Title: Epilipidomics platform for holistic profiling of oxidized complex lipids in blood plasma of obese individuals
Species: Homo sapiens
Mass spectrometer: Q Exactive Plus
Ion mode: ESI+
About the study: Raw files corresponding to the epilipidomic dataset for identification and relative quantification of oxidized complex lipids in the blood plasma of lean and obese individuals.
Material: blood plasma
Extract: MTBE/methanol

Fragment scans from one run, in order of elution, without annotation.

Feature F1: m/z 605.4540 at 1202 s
55.055 62
57.071 77
67.055 41
69.071 80
81.071 49
95.086 100
97.102 45
109.101 74
308.177 40
331.174 39

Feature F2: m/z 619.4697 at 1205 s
69.071 100
136.822 84
319.935 77
380.362 81

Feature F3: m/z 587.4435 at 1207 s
72.977 85
111.065 84
166.804 100
233.061 96

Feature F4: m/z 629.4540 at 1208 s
94.906 83
109.847 85
126.067 81
209.772 78
298.173 100
471.986 92
482.953 98

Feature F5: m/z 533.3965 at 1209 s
55.019 100
57.071 43
58.064 37
60.986 38
89.006 67
129.967 35
143.016 50
263.163 76
356.390 36
384.225 44

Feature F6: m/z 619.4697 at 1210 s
84.032 82
152.974 93
179.090 93
457.377 100

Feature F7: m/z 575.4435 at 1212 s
95.086 100
95.860 55
169.963 59
256.121 57

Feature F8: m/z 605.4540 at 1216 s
57.071 74
69.071 100
73.029 68
81.071 63
83.086 56
85.102 46
95.086 74
97.101 56
123.117 52
523.396 38

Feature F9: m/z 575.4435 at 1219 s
57.071 100
61.089 38
67.055 75
71.050 45
81.070 70
95.086 58
101.130 42
135.016 37

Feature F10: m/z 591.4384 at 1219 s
57.071 74
69.071 100
71.086 100
81.071 78
88.951 60
89.060 65
145.063 57
230.008 59
254.114 64
298.755 77

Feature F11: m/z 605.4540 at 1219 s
57.071 40
67.055 38
69.071 100
83.086 63
95.086 81
97.102 44
213.865 35
237.108 68

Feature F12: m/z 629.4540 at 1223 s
76.989 74
91.066 58
552.944 71
604.133 65
611.525 100

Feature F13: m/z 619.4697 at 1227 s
55.858 8
69.570 7
71.561 13
71.565 100
71.569 14
97.491 7
97.708 19
104.204 7
335.747 7
388.084 7

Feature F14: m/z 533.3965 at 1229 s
55.019 52
57.071 100
73.029 54
89.006 51
106.962 49
143.016 73
263.163 97
433.665 49

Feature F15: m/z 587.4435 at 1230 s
57.048 13
143.844 14
162.147 16
219.100 100
361.979 17
516.741 16

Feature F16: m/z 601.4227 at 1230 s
67.055 80
89.060 55
92.129 46
95.086 100
109.101 71
228.056 39

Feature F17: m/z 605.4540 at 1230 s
55.055 41
57.071 67
67.055 62
69.071 90
81.071 100
83.086 58
95.086 79
96.089 49
97.101 49
109.102 90

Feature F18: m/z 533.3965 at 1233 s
55.019 51
58.073 39
62.933 40
73.029 41
78.884 35
143.016 45
155.856 36
263.164 100
315.278 48
329.045 42

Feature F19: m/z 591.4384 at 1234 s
69.071 86
102.038 84
229.998 69
296.210 100
330.724 73
491.979 79

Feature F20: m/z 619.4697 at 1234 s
71.368 18
71.372 100
96.011 5
97.704 14
97.710 12
120.395 5
154.468 5
168.930 6
190.953 5
338.478 6

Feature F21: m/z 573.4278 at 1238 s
55.967 89
60.926 91
69.071 91
69.951 100
253.021 98
283.273 90
390.456 98

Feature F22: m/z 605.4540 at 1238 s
57.071 45
69.071 76
81.071 62
83.086 60
93.919 37
95.086 54
97.101 38
109.101 100
237.109 43
388.224 42

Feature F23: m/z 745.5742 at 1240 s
60.082 7
81.070 2
86.097 26
87.100 2
95.086 2
98.985 2
104.107 2
125.000 17
184.073 100
185.077 8

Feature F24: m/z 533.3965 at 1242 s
57.071 100
143.017 46
159.997 44
263.164 69
310.952 45

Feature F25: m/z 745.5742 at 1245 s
60.082 5
81.071 3
86.097 26
87.101 3
95.086 3
104.107 3
125.000 14
184.073 100
185.076 7
376.218 3

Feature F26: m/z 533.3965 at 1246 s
55.019 99
57.071 58
71.086 43
89.060 50
92.995 50
143.017 64
263.164 100
324.742 52

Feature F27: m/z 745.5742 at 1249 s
60.082 5
81.071 4
86.097 29
95.086 5
125.000 19
184.073 100
185.077 9
227.979 7
376.217 4
377.225 6

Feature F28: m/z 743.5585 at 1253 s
67.055 4
69.071 5
81.071 5
93.071 5
95.086 7
133.101 5
227.986 5
357.202 18
375.213 100
743.553 21

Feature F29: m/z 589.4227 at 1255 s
174.219 17
177.116 19
193.013 100
221.115 27
259.136 19
315.739 20
319.154 70
489.875 24

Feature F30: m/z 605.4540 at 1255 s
57.071 64
69.071 82
71.086 48
81.071 47
95.086 66
109.101 57
123.118 51
237.109 100
439.880 55
462.940 45

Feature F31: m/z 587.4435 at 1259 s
51.678 6
66.612 7
71.414 100
97.703 13
97.709 16
132.283 7
189.201 6
242.670 6
298.668 7
509.867 6

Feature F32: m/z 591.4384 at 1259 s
57.071 100
69.071 50
83.970 42
88.011 43
95.086 61
126.134 43
142.918 42
291.878 53
389.069 43
470.897 44

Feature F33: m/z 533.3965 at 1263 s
57.071 63
77.910 37
101.104 36
143.017 36
163.112 77
164.115 48
229.256 39
232.030 42
263.165 100
401.828 36

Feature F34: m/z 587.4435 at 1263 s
59.914 84
61.978 100
89.127 85
95.086 84
221.806 95
221.943 99

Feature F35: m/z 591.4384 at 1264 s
57.071 96
76.098 79
81.070 100
89.060 93
103.921 75
109.101 89
156.843 80
164.207 88
355.033 80
546.348 83

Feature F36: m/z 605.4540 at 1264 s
57.071 74
69.071 29
73.029 39
95.086 34
172.118 26
232.738 28
237.110 30
517.461 100
536.018 28

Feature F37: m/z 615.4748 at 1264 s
63.046 99
81.071 85
185.038 100
443.669 92
553.882 92

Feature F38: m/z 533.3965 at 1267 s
57.071 56
69.071 41
163.112 77
164.115 64
189.188 38
263.164 100
437.809 38
477.501 49
500.591 48
524.694 45

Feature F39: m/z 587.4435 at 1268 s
91.056 87
174.941 82
285.714 79
292.273 88
309.818 83
450.046 100

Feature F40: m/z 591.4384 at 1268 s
76.041 70
106.077 74
201.094 70
469.230 100

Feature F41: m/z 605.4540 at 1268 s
57.071 58
59.917 24
95.086 31
237.109 57
265.179 23
497.133 29
517.460 100
532.048 28
534.108 27
605.458 23

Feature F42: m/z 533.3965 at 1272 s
55.019 12
57.071 100
60.020 10
111.998 12
179.107 22
242.087 12
263.165 24

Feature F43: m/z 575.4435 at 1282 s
57.071 39
67.055 91
69.071 56
71.086 48
81.049 40
81.070 88
95.086 100
97.102 41
540.980 40

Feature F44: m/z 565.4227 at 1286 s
57.071 3
61.077 2
69.071 2
270.712 1
281.295 18
282.279 100
299.304 3
309.325 14
310.310 94
327.337 3

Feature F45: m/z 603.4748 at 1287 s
55.055 55
67.055 48
69.071 100
81.071 78
83.086 47
95.086 45
109.101 37
126.114 29
219.826 32
437.069 30

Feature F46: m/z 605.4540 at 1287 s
57.071 98
67.055 43
69.071 62
71.086 70
81.070 95
83.086 47
95.086 100
109.101 42
346.332 48
517.464 42

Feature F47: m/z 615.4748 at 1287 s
57.071 62
69.071 44
81.071 46
95.086 100
169.882 35
267.857 41
278.212 36
281.740 38
412.347 51
462.995 35

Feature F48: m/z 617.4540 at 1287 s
67.055 47
69.071 100
109.101 54
166.931 46
167.816 46
209.777 45
360.442 43
395.254 58

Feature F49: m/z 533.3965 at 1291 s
56.086 28
57.071 100
58.042 28
107.049 62
199.225 28
235.170 35
246.762 32
263.161 61
429.214 32
511.266 33

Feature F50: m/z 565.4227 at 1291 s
57.071 3
61.077 2
71.086 3
95.086 2
281.295 16
282.279 100
299.306 5
309.326 15
310.310 100
327.337 3

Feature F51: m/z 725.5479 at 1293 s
109.101 8
147.117 7
191.067 8
220.885 6
228.216 11
314.379 6
339.193 39
357.204 100
428.889 6
725.543 19

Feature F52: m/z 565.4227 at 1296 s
52.963 3
64.964 4
91.072 3
95.086 4
245.963 3
281.295 16
282.279 100
309.327 11
310.310 89
536.407 4

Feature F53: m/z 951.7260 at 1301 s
88.040 81
89.966 80
182.026 87
266.089 90
415.248 100
530.505 74
539.924 78

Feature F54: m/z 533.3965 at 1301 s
57.071 13
71.086 6
107.049 100
108.053 47
109.055 6
149.060 23
150.063 18
151.066 5
163.111 11
164.115 7

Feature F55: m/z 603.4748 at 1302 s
52.030 59
67.055 67
69.071 79
74.981 51
81.071 100
107.926 54
168.146 53
296.898 47
528.467 74

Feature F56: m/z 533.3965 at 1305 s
57.071 18
71.086 5
107.049 100
108.053 47
109.055 7
121.065 5
149.059 27
150.063 16
163.111 9
164.115 6

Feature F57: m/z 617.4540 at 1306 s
81.070 50
86.097 100
86.909 40
189.920 34
336.138 34

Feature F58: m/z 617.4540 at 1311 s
69.071 26
86.097 100
463.556 20
495.137 19

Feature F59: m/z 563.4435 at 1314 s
57.071 39
69.071 55
70.941 36
71.086 42
81.070 50
95.086 68
209.117 100
261.904 39
274.116 37
360.132 39

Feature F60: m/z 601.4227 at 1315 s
89.060 100
109.101 83
110.003 45
167.129 55
353.061 56
526.464 58

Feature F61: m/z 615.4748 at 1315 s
71.087 62
81.071 87
84.912 100
89.060 88
95.085 70
114.122 54
247.130 63
315.994 59
389.229 56
529.271 59

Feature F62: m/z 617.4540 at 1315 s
55.055 75
57.071 85
69.071 65
86.097 100
95.086 91
95.959 56
123.029 58

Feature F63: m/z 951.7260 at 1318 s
78.000 71
79.055 91
80.993 73
86.097 92
109.101 80
165.163 89
214.144 77
372.733 85
628.304 84
638.878 100

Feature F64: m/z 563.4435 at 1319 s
57.071 100
69.071 60
87.085 32
95.086 49
135.117 46
136.861 37
141.011 33
209.116 75
277.856 42

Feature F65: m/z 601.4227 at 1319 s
57.071 10
69.071 5
71.394 15
71.399 100
97.709 19
274.578 6

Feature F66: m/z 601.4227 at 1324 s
87.101 85
89.060 90
99.969 94
133.834 88
152.861 100
202.760 95
463.382 78

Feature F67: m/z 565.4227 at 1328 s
57.071 61
67.055 35
71.086 50
81.070 39
95.086 67
109.100 46
282.279 100
310.310 84
371.011 34
507.654 41

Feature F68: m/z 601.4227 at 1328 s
66.036 72
221.049 71
252.180 76
279.836 100

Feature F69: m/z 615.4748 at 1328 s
89.060 100
301.116 40
320.334 48
320.375 41
324.183 44
335.152 41
507.310 41

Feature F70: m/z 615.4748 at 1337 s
50.035 39
57.071 48
84.912 50
89.060 100
95.086 47
178.155 36
182.101 45
434.108 46

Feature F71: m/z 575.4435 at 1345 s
57.071 83
67.055 76
81.071 100
349.065 66

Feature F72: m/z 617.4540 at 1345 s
55.055 37
58.984 36
81.071 58
86.097 100
95.086 39
166.871 35
234.235 41
244.788 40
332.753 39
614.815 43

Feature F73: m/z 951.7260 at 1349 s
67.055 85
69.071 63
81.070 74
83.086 100
85.102 57
86.097 83
93.070 59
95.086 70
179.847 47
473.092 52

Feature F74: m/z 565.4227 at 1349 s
57.071 100
69.071 57
71.086 77
81.070 91
95.086 73
151.816 39
227.143 44
282.277 92
310.310 83
314.933 45

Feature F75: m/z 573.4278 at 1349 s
55.213 6
69.527 7
71.257 6
71.427 14
71.430 100
82.230 6
97.707 18
172.082 7
223.612 6
365.663 7

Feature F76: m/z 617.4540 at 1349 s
86.097 100
102.090 36
109.101 44
146.085 42
263.212 40
297.210 41
385.258 44
559.915 51
609.317 43

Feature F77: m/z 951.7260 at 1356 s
67.055 75
69.071 84
79.055 56
81.070 100
83.086 67
95.086 98
97.102 54
109.101 64
131.968 46
522.248 47

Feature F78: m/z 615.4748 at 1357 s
57.071 53
66.896 41
89.060 100
131.933 45
160.019 40
170.138 50
304.290 51
464.795 44
480.851 47
519.610 46

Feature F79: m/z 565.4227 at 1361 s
57.071 100
71.086 98
81.071 62
83.086 38
85.102 42
95.086 54
97.102 35
186.815 43
282.279 63
310.309 77

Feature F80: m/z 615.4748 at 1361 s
89.060 100
109.102 56
291.756 53
352.115 52

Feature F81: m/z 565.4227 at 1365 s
54.904 36
57.071 59
71.086 45
81.071 59
95.086 42
282.279 100
310.310 88
370.792 43
560.894 42

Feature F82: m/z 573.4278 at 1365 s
51.499 5
54.233 5
71.429 100
97.466 7
97.708 16
109.102 6
139.480 6
335.713 6
532.287 6

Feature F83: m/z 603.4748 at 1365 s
55.055 48
57.071 39
67.055 44
69.071 95
81.070 60
83.086 100
93.070 52
95.086 80
97.101 38
109.102 60

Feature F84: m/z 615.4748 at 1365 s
74.963 62
89.060 100
119.106 63
277.939 55
335.150 72

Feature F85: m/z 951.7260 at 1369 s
67.055 80
69.071 56
79.055 58
81.070 95
83.086 64
93.070 63
95.086 100
109.101 50
927.614 31
951.713 37

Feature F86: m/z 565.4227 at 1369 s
71.086 82
81.070 60
83.086 48
85.102 56
95.086 87
282.279 100
301.820 49
310.311 80
431.107 53
450.807 51

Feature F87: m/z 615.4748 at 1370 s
51.963 62
56.012 69
82.033 84
89.060 100
109.842 75
112.050 82
216.200 71
222.178 78
349.920 70
371.746 87

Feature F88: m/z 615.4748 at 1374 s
68.698 5
71.379 100
89.060 13
97.704 15
168.473 5
220.930 6

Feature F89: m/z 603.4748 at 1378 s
55.055 59
57.071 43
67.055 50
69.071 100
81.070 61
83.086 62
95.086 70
121.101 31
287.886 35
335.787 29

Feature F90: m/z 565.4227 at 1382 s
57.071 49
85.102 31
95.086 65
130.946 32
282.278 52
310.311 100
318.368 30
341.018 40

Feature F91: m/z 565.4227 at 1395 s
57.071 67
71.086 85
81.071 61
83.086 96
85.102 56
89.060 60
138.845 46
282.279 100
310.311 93

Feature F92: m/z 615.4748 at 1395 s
57.071 94
71.086 69
89.060 100
95.086 58
100.068 33
182.143 34
189.866 41
370.310 35
568.802 36
606.366 38

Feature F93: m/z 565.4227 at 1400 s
57.071 88
81.070 87
95.086 100
251.864 59
282.280 98
310.310 81

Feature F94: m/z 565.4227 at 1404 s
57.071 78
71.086 43
80.089 50
81.070 100
95.086 90
109.102 47
310.311 82
362.761 47
389.192 43
527.096 46

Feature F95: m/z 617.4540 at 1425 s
52.030 35
67.055 45
81.070 58
239.088 35
247.130 100
248.134 90
475.271 39
617.459 62

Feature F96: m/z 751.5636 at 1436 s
57.071 4
86.097 100
87.100 15
95.086 5
159.992 4
227.872 6
322.723 5
443.423 5
489.435 6
639.634 5

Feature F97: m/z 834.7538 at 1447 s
81.071 35
91.058 40
95.086 43
109.101 40
184.073 100
204.992 31
251.908 29
312.660 28

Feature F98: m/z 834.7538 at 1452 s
69.071 38
71.087 33
73.066 32
81.070 51
89.060 39
91.058 52
95.086 42
104.848 33
122.153 33
184.073 100

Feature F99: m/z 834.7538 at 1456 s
75.007 46
91.058 47
129.105 43
167.056 51
184.073 100
299.061 64
447.198 50
609.917 52

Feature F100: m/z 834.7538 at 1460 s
91.058 27
167.055 31
172.794 26
184.073 100
189.973 28
192.911 29
219.782 33
319.172 27
363.736 29
571.277 30

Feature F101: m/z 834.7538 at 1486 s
63.949 29
91.058 42
101.865 31
119.949 31
167.055 28
184.074 100
231.798 29
273.905 32
322.095 31
471.141 34

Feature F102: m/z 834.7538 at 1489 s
89.861 31
116.132 43
116.902 35
184.073 100
244.222 38
556.030 48
596.033 42
